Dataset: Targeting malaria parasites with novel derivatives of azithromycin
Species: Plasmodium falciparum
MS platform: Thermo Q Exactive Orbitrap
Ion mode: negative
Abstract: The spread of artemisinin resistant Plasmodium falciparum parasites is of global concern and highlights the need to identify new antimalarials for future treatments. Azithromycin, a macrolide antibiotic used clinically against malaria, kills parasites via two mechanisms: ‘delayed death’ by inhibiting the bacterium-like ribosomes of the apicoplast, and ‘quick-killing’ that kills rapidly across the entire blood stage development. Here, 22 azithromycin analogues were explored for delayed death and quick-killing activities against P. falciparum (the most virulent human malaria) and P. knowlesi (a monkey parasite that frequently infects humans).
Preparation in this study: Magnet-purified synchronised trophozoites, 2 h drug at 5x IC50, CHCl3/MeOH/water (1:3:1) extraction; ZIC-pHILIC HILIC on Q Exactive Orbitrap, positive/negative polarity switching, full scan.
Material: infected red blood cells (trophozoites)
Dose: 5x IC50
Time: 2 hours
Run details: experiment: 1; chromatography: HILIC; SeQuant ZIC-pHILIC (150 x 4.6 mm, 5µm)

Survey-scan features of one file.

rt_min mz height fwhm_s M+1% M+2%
0.67 225.138 3.4e4 9 - -
0.68 225.197 4.2e4 5 - -
0.85 742.499 3.5e4 57 - -
1.47 314.901 3.7e4 6 - -
2.27 94.981 1.2e5 12 - -
2.32 368.384 3.9e4 8 - -
2.42 629.904 3.5e4 12 - -
2.44 230.936 4.2e4 111 - -
2.45 1014.671 3.6e4 23 - -
2.57 170.997 3.7e4 80 - -
2.62 155.021 4.2e4 139 - -
2.67 656.138 3.6e4 25 - -
2.70 128.035 4.3e4 66 - -
2.82 96.988 4.2e4 20 - -
2.87 462.869 8.6e4 118 - -
2.95 355.873 4.3e4 13 - -
2.97 314.900 5.3e4 46 - -
2.97 96.988 4.8e4 15 - -
2.97 207.954 4.3e4 66 - -
2.97 453.850 3.7e4 5 - -
2.97 503.910 3.4e4 11 - -
3.00 190.944 3.7e4 68 - -
3.02 1014.672 4.5e4 47 - -
3.02 674.797 4.0e4 44 - -
3.04 696.779 3.7e4 23 - -
3.07 908.708 5.3e4 71 - -
3.09 568.833 7.0e4 89 - -
3.09 613.800 4.4e4 36 - -
3.12 652.785 7.6e4 111 - -
3.12 336.898 6.3e4 58 - -
3.12 96.988 4.5e4 7 - -
3.12 667.130 3.6e4 11 - -
3.14 295.907 6.4e4 124 - -
3.14 401.370 4.0e4 11 - -
3.15 579.813 3.5e4 8 - -
3.17 105.936 4.1e4 29 - -
3.20 1036.652 4.5e4 34 - -
3.20 431.868 3.7e4 29 - -
3.20 632.792 3.6e4 6 - -
3.22 389.877 6.3e4 42 - -
